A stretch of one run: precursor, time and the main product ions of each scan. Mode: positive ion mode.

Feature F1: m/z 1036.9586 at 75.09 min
479.561 | 999
451.426 | 897
623.582 | 831
651.573 | 789
423.394 | 671
763.777 | 658
595.532 | 580
847.815 | 559
805.708 | 558
889.904 | 525

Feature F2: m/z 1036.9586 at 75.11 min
623.561 | 999
451.437 | 940
479.553 | 667
595.459 | 659
875.872 | 440
651.660 | 410
903.940 | 400
889.860 | 389
861.787 | 383
423.510 | 382

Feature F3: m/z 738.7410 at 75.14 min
451.511 | 999
479.536 | 995
465.525 | 640
297.339 | 590
353.399 | 513
720.786 | 457
721.787 | 377
311.387 | 306
535.620 | 256
521.527 | 239

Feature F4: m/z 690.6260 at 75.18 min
672.726 | 999
424.507 | 649
284.293 | 239
491.017 | 225
452.549 | 209
681.917 | 180
673.775 | 179
256.311 | 137
283.299 | 133
369.349 | 121

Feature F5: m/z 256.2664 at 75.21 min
238.237 | 999
228.158 | 494
224.212 | 476
198.211 | 317
239.260 | 313
196.210 | 241
179.822 | 218
201.173 | 192
88.099 | 159
210.101 | 120

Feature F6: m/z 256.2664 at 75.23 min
238.217 | 999
239.119 | 681
228.193 | 258
196.144 | 207
220.254 | 174
180.132 | 144
116.133 | 138
210.116 | 116
139.133 | 115
214.904 | 107

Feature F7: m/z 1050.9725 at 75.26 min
637.665 | 999
451.463 | 812
665.756 | 808
875.900 | 677
805.756 | 611
791.762 | 554
847.850 | 544
423.378 | 539
889.816 | 499
833.826 | 490

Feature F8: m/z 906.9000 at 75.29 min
607.608 | 999
605.600 | 822
606.610 | 658
604.619 | 388
633.649 | 248
889.946 | 236
579.698 | 187
578.564 | 177
577.545 | 107
632.775 | 99

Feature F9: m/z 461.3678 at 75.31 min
289.120 | 999
303.127 | 911
141.076 | 598
307.188 | 430
99.107 | 420
155.146 | 393
321.315 | 349
85.075 | 317
443.491 | 215
149.081 | 85

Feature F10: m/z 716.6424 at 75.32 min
698.917 | 999
452.459 | 796
369.446 | 554
450.524 | 187
699.771 | 148
604.370 | 115
575.592 | 103
385.124 | 99
670.754 | 95
688.755 | 95

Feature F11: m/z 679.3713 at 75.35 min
662.542 | 999
661.586 | 878
637.570 | 156
660.854 | 142
623.468 | 134
566.497 | 110
607.609 | 110
405.450 | 108
669.877 | 104
437.453 | 103

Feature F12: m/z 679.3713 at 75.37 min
661.598 | 999
662.607 | 676
623.365 | 241
619.646 | 137
621.342 | 103
433.472 | 91
297.276 | 90
671.034 | 83
596.940 | 78
415.157 | 76

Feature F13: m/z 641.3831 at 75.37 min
195.037 | 999
193.924 | 641
109.102 | 577
193.197 | 528
116.010 | 484
111.118 | 479
212.838 | 474
207.199 | 470
248.867 | 454
208.815 | 442

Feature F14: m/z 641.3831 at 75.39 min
194.962 | 999
623.562 | 919
624.377 | 649
622.781 | 252
283.316 | 250
585.539 | 234
567.421 | 195
515.552 | 189
501.513 | 149
311.365 | 132

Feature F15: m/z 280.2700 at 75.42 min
280.267 | 999
263.240 | 563
245.229 | 335
109.102 | 64
95.087 | 64
165.166 | 55
123.118 | 49
128.108 | 48
149.134 | 44
179.181 | 43

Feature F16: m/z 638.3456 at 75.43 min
582.252 | 999
526.188 | 239
581.248 | 139
393.090 | 86
394.093 | 75
525.186 | 72
337.028 | 34

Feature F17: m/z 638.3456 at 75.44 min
582.273 | 999
621.248 | 221
581.263 | 148
526.165 | 33

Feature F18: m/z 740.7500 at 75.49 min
480.573 | 999
723.555 | 898
481.471 | 850
509.603 | 761
298.318 | 699
508.660 | 617
495.561 | 614
453.504 | 587
722.686 | 577
325.320 | 505

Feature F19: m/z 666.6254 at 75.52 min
621.316 | 999
509.190 | 513
565.249 | 226
497.276 | 101
430.999 | 87
225.247 | 80
279.115 | 80
149.912 | 78
415.006 | 78
417.108 | 75

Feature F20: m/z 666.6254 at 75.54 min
621.272 | 999
648.598 | 186
649.746 | 121
369.406 | 100
622.350 | 85
610.492 | 47
415.029 | 43

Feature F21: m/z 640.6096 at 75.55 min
584.377 | 999
623.584 | 715
622.503 | 706
369.294 | 347
583.421 | 209
604.620 | 192
580.425 | 184
624.494 | 162
437.485 | 132
582.811 | 132

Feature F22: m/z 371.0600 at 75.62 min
195.038 | 999
116.969 | 145
311.000 | 94
329.011 | 94
268.953 | 73
371.059 | 51
135.118 | 40
161.134 | 38
162.137 | 34
147.119 | 31

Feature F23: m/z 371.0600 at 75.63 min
328.961 | 999
244.209 | 514
288.293 | 440
259.179 | 397
355.094 | 288
243.177 | 280
147.065 | 270
216.200 | 267
260.214 | 267
258.186 | 254

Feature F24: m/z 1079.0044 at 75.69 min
665.720 | 999
805.894 | 983
693.722 | 941
861.836 | 790
819.828 | 685
833.918 | 677
423.447 | 623
749.779 | 600
876.020 | 570
479.561 | 556

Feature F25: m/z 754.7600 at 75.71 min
480.583 | 999
509.534 | 814
452.532 | 763
424.463 | 582
312.271 | 540
339.322 | 499
508.557 | 490
340.413 | 485
453.530 | 460
311.364 | 385

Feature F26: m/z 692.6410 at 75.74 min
184.075 | 999
635.904 | 364
148.095 | 308
111.875 | 299
95.086 | 298
287.694 | 293
648.548 | 292
685.198 | 287
619.757 | 287
359.904 | 273

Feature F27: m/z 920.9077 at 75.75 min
668.547 | 999
902.878 | 920
311.316 | 632
675.786 | 620
649.764 | 609
549.589 | 562
636.812 | 561
619.677 | 513
507.677 | 493
539.579 | 457

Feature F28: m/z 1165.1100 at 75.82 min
863.853 | 999
891.847 | 962
862.802 | 698
890.875 | 545
889.880 | 91
861.815 | 90
919.989 | 68
1147.167 | 61

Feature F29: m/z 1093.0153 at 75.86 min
679.588 | 999
707.748 | 775
847.814 | 712
451.430 | 679
777.838 | 649
819.786 | 608
423.416 | 584
805.741 | 566
875.857 | 543
763.783 | 476

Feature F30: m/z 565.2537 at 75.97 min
282.282 | 999
310.313 | 891
281.298 | 153
309.329 | 122
223.054 | 116
299.309 | 102
327.341 | 97
215.145 | 63
279.118 | 54
95.086 | 47

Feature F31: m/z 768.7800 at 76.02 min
481.529 | 999
480.573 | 949
627.586 | 946
508.574 | 907
452.524 | 878
495.582 | 783
523.633 | 671
326.289 | 626
537.701 | 566
297.310 | 544

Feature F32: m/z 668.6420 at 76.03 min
114.854 | 999
476.909 | 909
623.319 | 907
348.206 | 907
169.137 | 861
107.086 | 857
384.362 | 851
231.960 | 831
443.379 | 752
93.091 | 647

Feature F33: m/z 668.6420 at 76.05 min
651.594 | 999
623.405 | 975
650.640 | 944
416.041 | 429
369.400 | 413
252.067 | 251
652.522 | 213
608.585 | 202
553.444 | 201
471.651 | 200

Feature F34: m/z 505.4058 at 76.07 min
488.361 | 999
487.555 | 551
478.302 | 98
417.205 | 81
445.351 | 74
253.162 | 68
469.444 | 60
433.404 | 48
227.008 | 43
446.409 | 41

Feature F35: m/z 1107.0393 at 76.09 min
833.826 | 999
805.891 | 581
861.834 | 499
721.743 | 337
693.758 | 303
423.408 | 264
451.522 | 246
903.935 | 217
847.889 | 211
749.812 | 199

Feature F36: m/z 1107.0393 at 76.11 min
833.810 | 999
805.767 | 538
721.720 | 393
861.902 | 383
693.681 | 316
451.537 | 288
479.429 | 225
423.411 | 222
749.694 | 182
665.643 | 161

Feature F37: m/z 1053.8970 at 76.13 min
1036.327 | 999
783.723 | 815
531.411 | 678
1035.703 | 645
487.348 | 543
997.972 | 461
431.180 | 424
671.405 | 403
727.590 | 395
997.241 | 361

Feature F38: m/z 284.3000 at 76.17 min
267.227 | 999
249.251 | 530
266.248 | 364
248.289 | 197
158.163 | 89
247.283 | 66
256.288 | 64
200.164 | 43
172.201 | 38
214.258 | 38

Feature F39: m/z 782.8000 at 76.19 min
184.075 | 999
219.176 | 209
260.167 | 127
537.496 | 88
509.463 | 82
109.103 | 80
236.033 | 50
570.884 | 47
186.135 | 46
114.946 | 44

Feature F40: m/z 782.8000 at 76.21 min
480.527 | 999
452.473 | 997
396.408 | 946
424.441 | 783
453.464 | 778
509.543 | 770
368.434 | 752
425.424 | 605
340.341 | 565
523.559 | 539

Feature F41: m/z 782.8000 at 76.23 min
480.529 | 999
509.601 | 943
396.476 | 834
424.462 | 797
368.332 | 612
397.476 | 568
453.469 | 567
423.461 | 540
340.336 | 518
425.476 | 480

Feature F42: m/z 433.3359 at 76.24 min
149.025 | 999
98.985 | 540
245.000 | 386
147.118 | 195
321.032 | 188
377.097 | 176
123.118 | 80
189.165 | 63
161.134 | 59
223.056 | 52

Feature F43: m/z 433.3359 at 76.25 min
275.094 | 999
289.062 | 808
141.185 | 657
127.089 | 559
85.082 | 487
377.178 | 301
293.200 | 267
415.453 | 266
320.934 | 227
307.116 | 131

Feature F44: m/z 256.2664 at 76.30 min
238.173 | 999
239.259 | 450
196.213 | 237
180.208 | 237
210.237 | 117
220.174 | 107
214.170 | 94
167.162 | 83
161.202 | 80
112.139 | 77

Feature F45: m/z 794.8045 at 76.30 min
184.075 | 999
264.271 | 128
653.554 | 111

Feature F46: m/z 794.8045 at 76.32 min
479.523 | 999
451.499 | 932
423.469 | 838
381.405 | 732
409.466 | 686
353.353 | 620
653.615 | 534
437.444 | 414
325.306 | 292
395.471 | 251

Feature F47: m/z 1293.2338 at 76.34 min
1275.575 | 999
1041.820 | 884
1039.842 | 877
1040.740 | 380
1084.058 | 361
1233.293 | 290
1059.666 | 288
677.730 | 286
549.108 | 270
712.348 | 249

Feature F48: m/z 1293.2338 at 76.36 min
1041.759 | 999
1275.104 | 217
1275.985 | 193
1083.876 | 166
1051.995 | 161
1040.759 | 156
850.140 | 151
1278.138 | 140
1237.798 | 137
1113.972 | 135

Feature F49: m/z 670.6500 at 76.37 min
555.391 | 999
170.120 | 286
278.993 | 268
593.839 | 249
415.714 | 243
123.087 | 238
248.222 | 236
616.705 | 235
318.865 | 213
124.915 | 212

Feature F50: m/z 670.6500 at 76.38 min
653.562 | 999
652.649 | 969
555.377 | 741
523.443 | 210
635.805 | 201
397.292 | 190
395.870 | 153
170.149 | 152
556.753 | 149
277.284 | 137

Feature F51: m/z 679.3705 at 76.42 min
662.499 | 999
661.710 | 886
660.790 | 246
323.250 | 169
619.539 | 150
423.386 | 148
555.839 | 140
593.798 | 131
605.436 | 128
310.828 | 118

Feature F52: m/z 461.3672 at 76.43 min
289.113 | 999
303.116 | 703
141.046 | 691
155.052 | 430
307.214 | 401
321.202 | 371
99.039 | 353
443.476 | 235
149.067 | 134
303.737 | 80

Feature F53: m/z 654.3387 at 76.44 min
581.253 | 999
583.756 | 852
118.904 | 845
567.671 | 844
567.273 | 783
421.885 | 739
433.023 | 731
383.293 | 722
456.485 | 712
585.212 | 712

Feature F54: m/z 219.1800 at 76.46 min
219.177 | 999
141.002 | 273
105.046 | 26
95.050 | 24

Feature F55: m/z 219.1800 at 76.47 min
141.010 | 999
201.199 | 469
135.036 | 275
142.157 | 146
202.126 | 127
149.152 | 107
203.180 | 90
177.222 | 83
191.018 | 56
88.946 | 41

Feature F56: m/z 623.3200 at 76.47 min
623.323 | 999
434.162 | 797
433.159 | 417
435.164 | 360
147.118 | 278
117.011 | 277
245.000 | 225
148.122 | 181
378.099 | 131
377.097 | 78

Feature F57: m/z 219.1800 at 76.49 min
141.050 | 999
137.115 | 289
163.104 | 265
201.209 | 217
135.041 | 215
159.130 | 156
173.121 | 143
177.098 | 143
149.160 | 141
161.134 | 89

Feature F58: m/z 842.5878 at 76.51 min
823.904 | 999
824.973 | 894
479.558 | 320
806.559 | 216
825.895 | 214
183.993 | 213
404.272 | 209
423.508 | 206
755.428 | 192
403.153 | 175

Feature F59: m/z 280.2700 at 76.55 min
280.267 | 999
263.240 | 564
245.229 | 347
109.102 | 72
95.087 | 71
165.166 | 54
123.118 | 48
128.108 | 47
114.093 | 43
149.134 | 43

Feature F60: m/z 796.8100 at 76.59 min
480.537 | 999
509.556 | 987
481.529 | 980
523.610 | 955
537.575 | 927
354.385 | 845
452.530 | 671
551.659 | 670
326.293 | 586
424.517 | 569

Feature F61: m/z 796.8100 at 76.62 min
523.541 | 999
537.631 | 640
481.534 | 631
354.336 | 339
326.399 | 329
452.492 | 277
508.558 | 273
536.564 | 262
551.505 | 240
453.509 | 231

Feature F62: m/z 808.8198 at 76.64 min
423.454 | 999
451.474 | 617
479.550 | 459
395.401 | 411
367.374 | 293
507.558 | 220
339.331 | 111
493.567 | 107
535.579 | 104
465.503 | 102

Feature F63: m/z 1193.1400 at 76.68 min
891.926 | 999
890.924 | 681
920.032 | 450
918.934 | 218
889.973 | 142
892.865 | 33

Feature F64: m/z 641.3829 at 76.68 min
195.038 | 999
585.243 | 785
495.447 | 710
349.045 | 695
522.609 | 676
171.081 | 594
624.995 | 590
575.661 | 569
129.121 | 568

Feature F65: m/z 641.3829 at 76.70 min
194.989 | 999
623.534 | 962
624.568 | 875
585.417 | 354
499.521 | 200
622.551 | 137
529.402 | 133
582.772 | 129
583.435 | 117
545.635 | 115

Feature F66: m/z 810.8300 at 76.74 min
424.474 | 999
452.519 | 812
423.447 | 697
425.452 | 614
481.578 | 571
480.575 | 566
537.564 | 517
453.467 | 514
368.404 | 423
396.406 | 395

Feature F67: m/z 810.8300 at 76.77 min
424.417 | 999
452.421 | 667
480.511 | 590
425.431 | 497
537.619 | 486
423.388 | 448
508.569 | 393
396.409 | 390
481.480 | 385
509.482 | 373

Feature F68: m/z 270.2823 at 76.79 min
158.131 | 999
252.189 | 219
253.255 | 134
210.188 | 90
228.208 | 57
242.303 | 38
198.185 | 38
83.082 | 38
156.118 | 37
196.117 | 33

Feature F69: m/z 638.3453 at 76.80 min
582.252 | 999
526.189 | 236
581.248 | 129
393.090 | 90
525.185 | 80
394.093 | 67
337.027 | 40

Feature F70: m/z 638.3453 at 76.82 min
582.254 | 999
621.172 | 195
581.232 | 146
583.253 | 40
526.260 | 33

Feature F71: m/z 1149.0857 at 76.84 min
763.636 | 999
707.628 | 841
735.682 | 804
875.893 | 766
847.813 | 708
451.519 | 559
423.401 | 542
479.533 | 524
903.973 | 510
819.845 | 502

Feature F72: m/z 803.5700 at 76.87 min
219.150 | 999
220.193 | 796
786.709 | 508
785.939 | 378
221.215 | 293
784.861 | 198
730.672 | 139
203.211 | 82
709.228 | 63
662.743 | 61

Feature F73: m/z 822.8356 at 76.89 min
479.452 | 999
451.429 | 942
507.516 | 746
437.456 | 732
381.373 | 638
423.407 | 620
409.424 | 559
465.548 | 447
353.414 | 422
493.478 | 344

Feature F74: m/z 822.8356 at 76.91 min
479.555 | 999
451.472 | 936
507.539 | 733
437.454 | 704
409.421 | 658
381.388 | 573
423.488 | 538
465.495 | 436
353.351 | 432
493.561 | 343

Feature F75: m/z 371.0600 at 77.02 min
328.981 | 999
355.124 | 422
259.181 | 381
194.914 | 243
353.127 | 218
295.010 | 138
244.252 | 136
147.025 | 135
310.910 | 110
288.353 | 100

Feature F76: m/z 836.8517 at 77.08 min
451.429 | 999
423.401 | 810
479.484 | 507
507.493 | 468
395.374 | 397
563.561 | 210
367.403 | 205
535.576 | 144
465.511 | 97
493.489 | 90

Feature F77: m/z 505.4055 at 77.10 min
488.334 | 999
478.306 | 291
489.213 | 61
434.298 | 50
431.259 | 47
235.222 | 47
461.981 | 46
469.527 | 43
445.303 | 41
415.430 | 41

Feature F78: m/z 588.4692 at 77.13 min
142.124 | 999
371.256 | 685
165.943 | 669
302.673 | 644
294.699 | 534
111.119 | 531

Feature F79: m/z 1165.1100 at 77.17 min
891.950 | 999
863.830 | 959
862.928 | 703
890.947 | 419
779.881 | 182
451.506 | 171
890.285 | 153
750.754 | 151
722.750 | 149
807.380 | 147

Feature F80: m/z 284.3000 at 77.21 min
267.246 | 999
266.238 | 564
249.244 | 558
248.245 | 287
158.131 | 109
200.224 | 47
150.133 | 38
136.135 | 34
165.181 | 34
214.250 | 32

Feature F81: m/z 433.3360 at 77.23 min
275.167 | 999
289.157 | 912
141.083 | 638
127.141 | 557
85.114 | 379
377.119 | 366
149.004 | 298
293.149 | 268
307.218 | 257
321.053 | 212

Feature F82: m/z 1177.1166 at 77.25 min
875.874 | 999
791.759 | 734
903.868 | 691
763.846 | 649
889.891 | 557
479.516 | 443
735.708 | 427
423.427 | 410
819.784 | 394
451.430 | 351

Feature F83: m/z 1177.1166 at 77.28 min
875.950 | 999
791.860 | 904
903.890 | 701
889.827 | 671
763.677 | 606
479.503 | 566
423.483 | 553
819.844 | 552
451.463 | 532
735.752 | 465

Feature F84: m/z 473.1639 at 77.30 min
237.060 | 999
455.283 | 155
417.217 | 84
195.068 | 62
456.371 | 47
363.369 | 43

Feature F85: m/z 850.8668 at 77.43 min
479.532 | 999
507.551 | 910
465.542 | 694
409.481 | 531
381.392 | 512
423.438 | 498
493.543 | 457
535.673 | 415
395.440 | 358
521.590 | 191

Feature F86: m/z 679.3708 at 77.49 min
661.664 | 999
662.594 | 857
419.251 | 137
619.452 | 121
379.156 | 113
615.404 | 107
441.393 | 104
643.600 | 104
624.655 | 90
535.682 | 80

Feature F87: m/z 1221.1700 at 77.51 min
919.922 | 999
918.953 | 568
917.985 | 132
969.881 | 49
948.033 | 48
890.805 | 33

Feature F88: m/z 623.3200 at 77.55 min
623.323 | 999
434.161 | 225
435.165 | 125
433.159 | 112
117.011 | 105
417.163 | 74
511.197 | 58
147.118 | 52
361.101 | 50
272.212 | 27

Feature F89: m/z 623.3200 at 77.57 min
567.322 | 999
417.194 | 727
511.232 | 285
566.274 | 234
510.310 | 138
434.241 | 129
361.171 | 99
336.253 | 85
335.205 | 76
337.264 | 73

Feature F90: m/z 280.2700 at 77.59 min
280.267 | 999
263.240 | 564
245.229 | 348
109.102 | 65
95.087 | 65
165.166 | 55
123.118 | 50
128.108 | 45
179.181 | 44
149.134 | 44

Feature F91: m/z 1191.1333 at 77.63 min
889.864 | 999
917.955 | 404
805.832 | 122
777.761 | 114
423.447 | 101
833.814 | 87
749.758 | 81
791.714 | 78
451.500 | 73
721.773 | 69

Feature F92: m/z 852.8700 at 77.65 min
508.545 | 999
537.577 | 933
509.521 | 827
480.565 | 685
536.566 | 578
410.367 | 453
382.363 | 451
479.516 | 416
494.584 | 395
507.542 | 392

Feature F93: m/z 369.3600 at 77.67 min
243.166 | 999
287.297 | 664
203.257 | 650
233.175 | 635
257.270 | 500
161.188 | 498
135.047 | 478
259.304 | 430
147.102 | 388
273.236 | 381

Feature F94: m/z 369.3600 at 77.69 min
243.220 | 999
233.197 | 693
147.159 | 674
259.311 | 604
351.292 | 551
135.103 | 547
287.294 | 539
189.120 | 535
161.140 | 514
257.292 | 478

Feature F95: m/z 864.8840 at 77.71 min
423.415 | 999
507.551 | 898
451.417 | 784
367.415 | 284
493.505 | 213
535.592 | 204
437.655 | 186
846.948 | 181
395.422 | 151
577.567 | 125

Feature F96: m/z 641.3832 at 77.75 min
195.057 | 999
623.537 | 702
624.436 | 619
585.347 | 336
607.758 | 271
501.592 | 266
419.402 | 234
527.854 | 222
319.369 | 193
584.515 | 188

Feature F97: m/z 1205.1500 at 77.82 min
903.954 | 999
819.829 | 719
763.689 | 631
791.770 | 618
451.530 | 495
423.482 | 467
847.781 | 317
735.705 | 305
507.589 | 289
917.941 | 282

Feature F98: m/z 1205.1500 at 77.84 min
903.948 | 999
791.799 | 555
507.545 | 543
763.844 | 478
917.949 | 464
819.905 | 433
847.938 | 409
931.864 | 388
451.531 | 374
735.778 | 323

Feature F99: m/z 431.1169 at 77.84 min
98.985 | 999
316.929 | 234
208.955 | 141
174.150 | 70
361.031 | 62
195.038 | 46
413.084 | 45
237.269 | 36
278.139 | 34
407.915 | 33

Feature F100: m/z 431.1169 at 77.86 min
375.263 | 999
237.061 | 884
413.301 | 669
320.969 | 638
318.990 | 607
343.169 | 300
414.247 | 181
389.305 | 149
237.881 | 113
371.277 | 109

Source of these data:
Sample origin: Mus musculus
MS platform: LTQ Orbitrap Velos
Study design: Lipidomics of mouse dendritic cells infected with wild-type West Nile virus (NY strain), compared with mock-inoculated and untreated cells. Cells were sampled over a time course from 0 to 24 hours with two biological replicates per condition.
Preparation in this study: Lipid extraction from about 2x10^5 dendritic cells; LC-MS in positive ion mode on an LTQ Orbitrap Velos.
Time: 12 h
Treatment: West Nile virus wild type (WNV-NY)
Method: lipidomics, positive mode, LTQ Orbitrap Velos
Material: dendritic cells
Data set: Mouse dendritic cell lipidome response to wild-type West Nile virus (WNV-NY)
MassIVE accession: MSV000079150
